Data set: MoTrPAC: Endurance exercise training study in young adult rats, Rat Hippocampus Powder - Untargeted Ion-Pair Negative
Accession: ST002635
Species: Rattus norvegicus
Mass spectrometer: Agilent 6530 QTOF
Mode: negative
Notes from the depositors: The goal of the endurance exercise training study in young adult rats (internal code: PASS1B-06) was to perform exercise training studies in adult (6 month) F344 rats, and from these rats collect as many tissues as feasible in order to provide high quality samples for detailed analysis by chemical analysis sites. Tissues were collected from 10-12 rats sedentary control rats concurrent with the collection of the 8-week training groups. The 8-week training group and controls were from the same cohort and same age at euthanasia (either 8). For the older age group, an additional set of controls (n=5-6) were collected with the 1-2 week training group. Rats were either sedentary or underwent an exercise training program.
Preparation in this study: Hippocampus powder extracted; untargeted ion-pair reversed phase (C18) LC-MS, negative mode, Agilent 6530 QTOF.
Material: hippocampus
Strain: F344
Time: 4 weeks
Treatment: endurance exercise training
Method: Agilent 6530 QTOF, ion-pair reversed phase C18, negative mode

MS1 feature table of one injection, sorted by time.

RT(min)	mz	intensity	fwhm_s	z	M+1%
13.22	623.035	1.7e3	25	-	-
13.22	625.035	1.7e3	25	-	-
13.22	735.038	1.6e3	20	-	-
13.22	903.044	1.5e3	11	-	-
13.22	740.058	1.2e3	16	-	-
13.23	703.052	2.0e3	9	-	-
13.23	783.055	1.9e3	19	-	-
13.23	609.038	1.9e3	12	-	-
13.23	823.037	1.7e3	7	-	-
13.23	587.031	1.6e3	11	-	-
13.23	809.046	1.6e3	7	-	-
13.23	589.028	1.5e3	17	-	-
13.23	943.053	1.2e3	21	-	-
13.23	463.009	1.2e3	15	-	-
13.23	694.030	1.1e3	11	-	-
13.25	727.035	2.1e3	8	-	-
13.25	749.048	1.6e3	23	-	-
13.27	913.050	1.3e3	14	-	-
13.28	809.036	1.8e3	15	-	-
13.28	927.053	1.3e3	19	-	-
13.28	545.029	1.2e3	8	-	-
13.28	947.060	1.1e3	15	-	-
13.30	845.035	1.6e3	11	-	-
13.30	547.011	1.4e3	7	-	-
13.30	579.020	1.2e3	7	-	-
13.32	661.036	2.2e3	20	-	-
13.32	771.037	2.2e3	22	-	-
13.32	689.042	1.9e3	35	-	-
13.32	877.045	1.8e3	24	-	-
13.32	617.027	1.7e3	40	-	-
13.32	597.030	1.7e3	28	-	-
13.32	839.035	1.5e3	14	-	-
13.32	589.040	1.4e3	9	-	-
13.32	656.046	1.2e3	19	-	-
13.33	673.038	2.1e3	24	1	63
13.33	799.049	1.8e3	18	-	-
13.33	613.030	1.7e3	29	-	-
13.33	607.037	1.7e3	28	-	-
13.33	941.067	1.4e3	20	-	-
13.33	678.022	1.3e3	12	-	-
13.33	646.032	1.1e3	21	-	-
13.35	701.038	2.5e3	28	-	-
13.35	629.031	2.1e3	32	-	-
13.35	705.044	1.9e3	31	-	-
13.35	875.047	1.9e3	20	-	-
13.35	685.035	1.8e3	37	-	-
13.35	599.029	1.8e3	8	-	-
13.35	871.049	1.5e3	23	1	58
13.35	549.016	1.5e3	17	-	-
13.35	573.023	1.4e3	23	-	-
13.35	684.031	1.2e3	7	-	-
13.35	650.034	1.1e3	12	-	-
13.35	708.062	1.1e3	10	-	-
13.37	695.043	1.8e3	9	-	-
13.37	599.022	1.8e3	20	-	-
13.37	635.023	1.7e3	20	1	61
13.37	535.023	1.5e3	24	-	-
13.37	776.051	1.5e3	8	-	-
13.37	959.053	1.2e3	15	-	-
13.38	733.034	2.3e3	9	-	-
13.38	953.046	2.2e3	67	-	-
13.38	685.046	2.0e3	15	-	-
13.38	843.047	1.9e3	22	-	-
13.38	692.046	1.7e3	22	-	-
13.38	472.004	1.5e3	8	-	-
13.38	565.022	1.4e3	12	-	-
13.38	806.044	1.2e3	24	-	-
13.40	675.036	2.6e3	53	-	-
13.40	735.039	2.2e3	8	-	-
13.40	801.045	2.2e3	34	-	-
13.40	793.040	2.2e3	22	-	-
13.40	885.055	1.9e3	24	1	45
13.40	605.030	1.6e3	41	-	-
13.40	786.054	1.6e3	14	-	-
13.40	899.050	1.5e3	11	-	-
13.40	752.045	1.5e3	11	-	-
13.40	782.044	1.4e3	17	-	-
13.40	931.051	1.4e3	23	-	-
13.40	577.030	1.3e3	22	-	-
13.40	547.021	1.3e3	19	-	-
13.40	658.045	1.3e3	36	-	-
13.40	955.050	1.1e3	10	-	-
13.40	660.029	1.1e3	14	-	-
13.42	633.035	2.6e3	24	-	-
13.42	659.037	2.5e3	48	-	-
13.42	601.029	2.1e3	37	-	-
13.42	647.036	2.0e3	19	-	-
13.42	655.036	2.0e3	13	-	-
13.42	867.048	1.8e3	21	-	-
13.42	877.059	1.8e3	10	-	-
13.42	875.059	1.7e3	13	-	-
13.42	927.065	1.5e3	11	-	-
13.42	740.044	1.4e3	11	-	-
13.42	939.059	1.4e3	18	-	-
13.42	666.031	1.4e3	34	-	-
13.42	549.021	1.1e3	18	-	-
13.43	911.763	3.3e3	70	-	-
13.43	759.041	2.9e3	39	-	-
13.43	677.031	2.7e3	28	-	-
13.43	821.048	2.4e3	38	-	-
13.43	731.044	2.4e3	7	-	-
13.43	691.035	2.4e3	37	-	-
13.43	671.046	2.3e3	18	1	64
13.43	643.031	2.2e3	27	1	54
13.43	469.028	2.1e3	55	-	-
13.43	625.025	2.1e3	22	-	-
13.43	458.239	2.0e3	6	-	-
13.43	641.034	1.9e3	9	1	63
13.43	845.053	1.9e3	46	-	-
13.43	583.029	1.9e3	31	-	-
13.43	621.024	1.8e3	10	1	47
13.43	611.029	1.7e3	21	-	-
13.43	573.029	1.6e3	14	-	-
13.43	652.039	1.4e3	31	-	-
13.43	614.029	1.3e3	29	-	-
13.43	575.027	1.3e3	26	-	-
13.43	804.061	1.2e3	8	-	-
13.43	588.033	1.1e3	8	-	-
13.45	757.042	3.5e3	35	-	-
13.45	811.050	2.9e3	31	-	-
13.45	514.284	2.8e3	7	-	-
13.45	707.041	2.8e3	47	-	-
13.45	747.041	2.7e3	44	-	-
13.45	711.039	2.7e3	46	-	-
13.45	797.043	2.6e3	19	-	-
13.45	733.042	2.4e3	41	1	49
13.45	687.025	2.4e3	32	-	-
13.45	725.044	2.3e3	14	-	-
13.45	649.025	2.2e3	30	1	48
13.45	615.032	2.2e3	33	-	-
13.45	847.048	2.2e3	30	-	-
13.45	869.051	2.1e3	24	-	-
13.45	861.053	2.0e3	28	-	-
13.45	919.063	1.9e3	19	-	-
13.45	704.042	1.9e3	11	-	-
13.45	387.026	1.8e3	15	-	-
13.45	889.046	1.7e3	28	-	-
13.45	897.065	1.7e3	6	-	-
13.45	748.034	1.6e3	8	-	-
13.45	901.054	1.6e3	19	-	-
13.45	636.021	1.4e3	24	-	-
13.45	555.016	1.4e3	25	-	-
13.45	800.047	1.4e3	29	-	-
13.45	664.036	1.3e3	19	-	-
13.45	676.023	1.3e3	9	-	-
13.45	925.056	1.3e3	20	-	-
13.45	830.042	1.2e3	6	-	-
13.45	947.072	1.1e3	24	-	-
13.45	904.055	1.1e3	7	-	-
13.46	791.044	3.2e3	49	-	-
13.46	555.354	3.1e3	6	1	47
13.46	809.040	2.6e3	28	1	57
13.46	701.030	2.6e3	15	-	-
13.46	755.045	2.6e3	21	-	-
13.46	771.045	2.5e3	34	1	62
13.46	719.046	2.4e3	9	-	-
13.46	857.051	2.3e3	28	-	-
13.46	837.050	2.3e3	49	1	55
13.46	669.038	2.1e3	9	-	-
13.46	316.921	2.0e3	40	-	-
13.46	653.029	1.9e3	33	-	-
13.46	637.028	1.9e3	10	-	-
13.46	893.058	1.9e3	40	-	-
13.46	587.023	1.6e3	20	-	-
13.46	794.062	1.5e3	7	-	-
13.46	935.062	1.5e3	28	-	-
13.46	911.048	1.4e3	58	-	-
13.46	559.025	1.3e3	15	-	-
13.46	937.058	1.3e3	34	-	-
13.46	557.009	1.1e3	16	-	-
13.48	709.036	3.4e3	38	-	-
13.48	715.039	3.2e3	33	-	-
13.48	697.039	2.8e3	33	-	-
13.48	727.033	2.7e3	41	-	-
13.48	817.051	2.6e3	32	-	-
13.48	743.041	2.6e3	40	1	57
13.48	679.040	2.6e3	27	-	-
13.48	763.044	2.5e3	11	-	-
13.48	689.033	2.4e3	30	-	-
13.48	785.046	2.4e3	50	-	-
13.48	665.041	2.4e3	27	-	-
13.48	657.038	2.4e3	29	-	-
13.48	693.038	2.3e3	32	-	-
13.48	737.043	2.3e3	27	-	-
13.48	721.038	2.2e3	33	-	-
13.48	649.034	2.2e3	10	-	-
13.48	859.049	1.9e3	35	-	-
13.48	871.058	1.8e3	10	-	-
13.48	724.049	1.8e3	10	-	-
13.48	909.068	1.7e3	7	-	-
13.48	891.047	1.5e3	20	1	61
13.48	802.056	1.5e3	9	-	-
13.48	714.037	1.4e3	27	-	-
13.48	965.060	1.3e3	22	-	-
13.48	630.032	1.3e3	17	-	-
13.48	945.065	1.3e3	18	-	-
13.48	933.060	1.1e3	18	-	-
13.48	632.028	1.1e3	19	-	-
13.48	531.011	1.1e3	14	-	-
13.50	826.786	3.3e3	78	-	-
13.50	807.048	3.0e3	35	-	-
13.50	881.059	3.0e3	13	-	-
13.50	665.031	2.6e3	16	-	-
13.50	835.047	2.5e3	29	-	-
13.50	486.876	2.4e3	43	-	-
13.50	645.023	2.3e3	9	-	-
13.50	647.024	2.3e3	14	-	-
13.50	833.053	2.3e3	32	-	-
13.50	633.028	2.2e3	16	-	-
13.50	867.059	2.1e3	14	-	-
13.50	877.052	2.1e3	21	-	-
13.50	637.019	2.0e3	29	-	-
13.50	887.057	1.7e3	14	-	-
13.50	874.061	1.6e3	42	-	-
13.50	511.018	1.5e3	77	-	-
13.50	596.021	1.2e3	13	-	-
13.51	739.044	3.8e3	31	-	-
13.51	695.033	3.2e3	31	-	-
13.51	773.045	2.9e3	42	-	-
13.51	793.050	2.8e3	39	-	-
13.51	769.048	2.8e3	38	-	-
13.51	683.033	2.8e3	48	-	-
13.51	775.045	2.7e3	43	-	-
13.51	781.042	2.6e3	44	-	-
13.51	823.049	2.6e3	36	-	-
13.51	803.050	2.5e3	34	1	74
13.51	827.049	2.4e3	23	1	65
13.51	761.045	2.4e3	26	-	-
13.51	661.025	2.4e3	24	-	-
13.51	753.046	2.4e3	38	1	60
13.51	593.024	2.4e3	21	-	-
13.51	681.025	2.3e3	25	1	52
13.51	795.039	2.3e3	32	-	-
13.51	651.031	2.2e3	36	-	-
13.51	687.036	2.2e3	47	1	67
13.51	851.048	2.2e3	29	-	-
13.51	853.053	2.2e3	28	1	64
13.51	879.052	2.1e3	32	-	-
13.51	619.025	2.1e3	27	-	-
13.51	863.052	2.0e3	17	-	-
13.51	831.046	1.9e3	28	-	-
13.51	778.042	1.9e3	9	-	-
13.51	690.043	1.9e3	23	-	-
13.51	718.040	1.8e3	15	-	-
13.51	794.039	1.8e3	12	-	-
13.51	591.029	1.8e3	21	-	-
13.51	905.053	1.7e3	28	-	-
13.51	537.018	1.7e3	12	-	-
13.51	885.049	1.7e3	7	-	-
13.51	627.030	1.7e3	19	-	-
13.51	862.056	1.6e3	8	-	-
13.51	605.017	1.6e3	8	-	-
13.51	915.058	1.6e3	28	-	-
13.51	708.043	1.5e3	25	-	-
13.51	712.053	1.5e3	5	-	-
13.51	913.060	1.5e3	20	-	-
13.51	917.058	1.5e3	40	-	-
13.51	581.017	1.5e3	11	-	-
13.51	844.062	1.4e3	34	-	-
13.51	609.029	1.4e3	8	-	-
13.51	554.008	1.4e3	21	-	-
13.51	923.059	1.3e3	21	-	-
13.51	567.011	1.3e3	18	-	-
13.51	866.057	1.2e3	27	-	-
13.51	577.013	1.2e3	14	-	-
13.51	672.035	1.2e3	14	-	-
13.51	399.321	1.2e3	8	-	-
13.53	741.808	3.7e3	65	-	-
13.53	783.048	3.0e3	42	1	52
13.53	741.040	2.9e3	53	1	59
13.53	639.031	2.8e3	18	1	43
13.53	841.049	2.7e3	29	1	53
13.53	779.046	2.7e3	50	-	-
13.53	725.036	2.6e3	15	1	63
13.53	735.046	2.5e3	21	1	55
13.53	729.041	2.5e3	33	1	74
13.53	717.033	2.4e3	14	-	-
13.53	825.050	2.4e3	39	-	-
13.53	839.055	2.3e3	33	1	84
13.53	673.034	2.3e3	17	-	-
13.53	699.036	2.3e3	43	-	-
13.53	813.046	2.2e3	25	-	-
13.53	827.039	2.2e3	16	-	-
13.53	681.039	2.1e3	11	-	-
13.53	631.028	2.1e3	48	-	-
13.53	799.052	2.1e3	17	-	-
13.53	723.043	2.0e3	49	-	-
13.53	685.037	1.9e3	5	1	69
13.53	883.057	1.8e3	17	-	-
13.53	738.055	1.8e3	13	-	-
13.53	895.057	1.7e3	22	-	-
13.53	790.045	1.7e3	32	-	-
13.53	873.060	1.6e3	17	-	-
13.53	921.072	1.6e3	10	-	-
13.53	818.054	1.6e3	39	-	-
13.53	702.036	1.5e3	12	-	-
13.53	748.052	1.5e3	33	-	-
13.53	694.045	1.4e3	19	-	-
13.53	545.024	1.3e3	17	-	-
13.53	872.044	1.2e3	9	-	-
13.55	787.049	3.1e3	44	-	-
13.55	749.041	2.5e3	28	-	-
13.55	819.056	2.2e3	14	-	-
13.55	663.031	2.0e3	35	-	-
13.55	849.060	2.0e3	22	1	63
13.55	889.059	1.9e3	22	-	-
13.55	873.053	1.9e3	32	-	-
13.55	834.056	1.7e3	27	-	-
13.55	836.057	1.7e3	38	-	-
13.55	744.045	1.5e3	31	-	-
13.55	760.046	1.5e3	17	-	-
13.55	678.030	1.4e3	6	-	-
13.55	668.028	1.4e3	10	-	-
13.55	603.012	1.4e3	7	-	-
13.55	848.053	1.3e3	23	-	-
13.55	898.060	1.1e3	29	-	-
13.55	971.053	1.1e3	7	-	-
13.56	713.032	2.6e3	36	-	-
13.56	716.052	1.7e3	21	-	-
13.56	798.049	1.7e3	15	-	-
13.56	752.033	1.6e3	27	-	-
13.56	816.059	1.6e3	17	-	-
13.56	756.053	1.5e3	57	-	-
13.56	838.048	1.3e3	40	-	-
13.56	680.036	1.3e3	23	-	-
13.58	447.134	2.1e3	9	-	-
13.58	704.051	1.3e3	6	-	-
13.58	611.023	1.2e3	24	-	-
13.58	949.049	1.2e3	30	-	-
13.60	855.052	2.6e3	42	-	-
13.60	762.045	1.6e3	38	-	-
13.60	628.035	1.2e3	32	-	-
13.60	646.027	1.1e3	8	-	-
13.61	797.051	2.5e3	30	1	71
13.61	705.032	2.4e3	23	-	-
13.61	669.024	2.3e3	22	-	-
13.61	826.044	1.9e3	17	-	-
13.61	665.024	1.7e3	26	-	-
13.61	905.071	1.5e3	17	-	-
13.61	796.050	1.5e3	15	-	-
13.61	611.012	1.3e3	8	-	-
13.61	662.040	1.3e3	14	-	-
13.61	585.023	1.3e3	5	-	-
13.61	957.057	1.1e3	11	-	-
13.63	448.174	3.9e3	6	-	-
13.63	656.831	3.3e3	69	-	-
13.63	777.042	3.1e3	38	-	-
13.63	789.046	2.9e3	28	-	-
13.63	719.035	2.6e3	20	-	-
13.63	751.040	2.5e3	53	-	-
13.63	635.024	1.8e3	19	-	-
13.63	647.031	1.7e3	22	-	-
13.63	820.070	1.7e3	6	-	-
13.63	764.055	1.6e3	11	-	-
13.63	587.013	1.4e3	7	-	-
13.63	846.066	1.4e3	17	-	-
13.63	734.051	1.4e3	18	-	-
13.63	870.063	1.4e3	26	-	-
13.63	862.069	1.4e3	10	-	-
13.63	883.068	1.4e3	14	-	-
13.63	623.022	1.3e3	9	-	-
13.63	886.069	1.2e3	22	-	-
13.63	882.069	1.2e3	17	-	-
13.63	931.071	1.2e3	14	-	-
13.63	650.019	1.1e3	12	-	-
13.65	765.041	2.7e3	35	1	62
13.65	815.050	2.4e3	44	-	-
13.65	868.065	2.3e3	44	-	-
13.65	792.048	1.9e3	34	-	-
13.65	697.033	1.9e3	23	-	-
13.65	820.057	1.6e3	38	-	-
13.65	871.071	1.5e3	14	1	82
13.65	899.066	1.5e3	14	-	-
13.65	700.043	1.3e3	37	-	-
13.65	941.053	1.3e3	15	-	-
13.65	923.068	1.2e3	8	-	-
13.65	589.021	1.2e3	17	-	-
13.65	876.051	1.1e3	13	-	-
13.66	809.050	2.3e3	20	-	-
13.66	786.056	2.1e3	26	-	-
13.66	693.034	2.0e3	9	-	-
13.66	887.060	1.8e3	18	1	70
13.66	774.050	1.7e3	47	-	-
13.66	692.039	1.7e3	14	-	-
13.66	784.057	1.6e3	22	-	-
13.66	901.067	1.4e3	15	1	77
13.66	712.043	1.4e3	24	-	-
13.66	866.069	1.4e3	17	-	-
13.66	732.036	1.4e3	14	-	-
13.66	609.030	1.4e3	13	1	64
13.66	878.058	1.2e3	5	-	-
13.66	860.051	1.1e3	6	-	-
13.66	927.078	1.1e3	9	-	-
13.66	454.250	1.1e3	7	-	-
13.68	362.159	4.1e3	6	1	19
13.68	277.181	3.1e3	8	-	-
13.68	359.184	1.9e3	8	-	-
13.68	758.046	1.7e3	40	-	-
13.68	857.062	1.6e3	20	-	-
13.68	752.047	1.6e3	26	-	-
